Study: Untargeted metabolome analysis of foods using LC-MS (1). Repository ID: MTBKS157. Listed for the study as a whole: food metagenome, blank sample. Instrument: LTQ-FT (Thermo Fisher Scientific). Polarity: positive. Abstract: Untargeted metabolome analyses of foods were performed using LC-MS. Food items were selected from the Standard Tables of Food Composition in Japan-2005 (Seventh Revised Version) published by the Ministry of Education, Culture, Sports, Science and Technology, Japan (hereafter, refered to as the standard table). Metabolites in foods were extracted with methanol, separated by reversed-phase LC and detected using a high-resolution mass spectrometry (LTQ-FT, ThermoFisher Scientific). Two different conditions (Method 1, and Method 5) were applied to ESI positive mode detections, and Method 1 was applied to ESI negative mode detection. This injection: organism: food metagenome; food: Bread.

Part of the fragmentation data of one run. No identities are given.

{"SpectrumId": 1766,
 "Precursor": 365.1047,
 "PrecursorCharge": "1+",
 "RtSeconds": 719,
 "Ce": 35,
 "mz": [185.041, 202.996, 275.066, 305.149, 347.215],
 "height": [203, 1000, 266, 118, 246]}

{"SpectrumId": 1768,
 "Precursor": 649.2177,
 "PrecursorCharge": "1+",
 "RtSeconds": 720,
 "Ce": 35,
 "mz": [271.978, 383.768, 411.691, 586.529, 631.926],
 "height": [471, 908, 1000, 698, 634]}

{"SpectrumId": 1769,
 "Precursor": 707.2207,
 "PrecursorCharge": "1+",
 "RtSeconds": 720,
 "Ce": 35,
 "mz": [347.166, 365.232, 381.335, 525.234, 526.249, 527.340, 543.103, 544.269, 545.259],
 "height": [21, 1000, 30, 23, 26, 24, 70, 182, 213]}

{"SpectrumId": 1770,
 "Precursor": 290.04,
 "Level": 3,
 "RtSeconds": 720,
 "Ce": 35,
 "mz": [223.778, 272.100],
 "height": [1000, 767]}

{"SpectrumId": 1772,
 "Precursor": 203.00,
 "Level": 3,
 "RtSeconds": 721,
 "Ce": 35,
 "mz": [51.186, 112.865, 124.961, 143.046, 181.345, 185.099],
 "height": [76, 1000, 88, 439, 162, 384]}

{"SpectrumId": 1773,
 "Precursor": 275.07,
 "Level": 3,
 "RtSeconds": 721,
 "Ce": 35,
 "mz": [184.888, 202.975, 245.101],
 "height": [240, 1000, 74]}

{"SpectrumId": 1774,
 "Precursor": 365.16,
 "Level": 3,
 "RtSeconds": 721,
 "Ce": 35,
 "mz": [185.064, 203.069, 245.092, 275.163, 305.201, 347.170],
 "height": [298, 1000, 29, 246, 371, 163]}

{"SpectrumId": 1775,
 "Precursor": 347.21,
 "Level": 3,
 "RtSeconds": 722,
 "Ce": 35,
 "mz": [185.012, 259.113, 317.180, 329.090],
 "height": [1000, 44, 75, 26]}

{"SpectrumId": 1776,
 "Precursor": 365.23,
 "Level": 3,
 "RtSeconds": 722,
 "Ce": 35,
 "mz": [166.964, 168.945, 184.975, 203.067, 275.085, 305.142, 347.226],
 "height": [107, 31, 398, 964, 277, 260, 1000]}

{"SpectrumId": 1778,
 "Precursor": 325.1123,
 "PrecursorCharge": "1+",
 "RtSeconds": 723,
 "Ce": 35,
 "mz": [127.084, 144.898, 145.982, 162.925, 163.901, 217.914, 226.178, 253.937, 258.768, 260.116, 268.089, 269.210, 272.062, 289.267, 289.958, 307.836],
 "height": [21, 24, 21, 68, 37, 33, 25, 83, 50, 113, 78, 201, 285, 245, 1000, 77]}

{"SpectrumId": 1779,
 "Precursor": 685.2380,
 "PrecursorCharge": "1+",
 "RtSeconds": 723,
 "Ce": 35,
 "mz": [324.856, 486.874, 496.194, 504.198, 523.234, 590.121, 615.754, 667.246],
 "height": [1000, 542, 132, 245, 104, 98, 210, 622]}

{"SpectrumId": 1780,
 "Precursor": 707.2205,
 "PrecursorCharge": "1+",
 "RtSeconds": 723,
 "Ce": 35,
 "mz": [365.247, 526.263, 543.226, 544.206, 545.275],
 "height": [1000, 22, 121, 304, 138]}
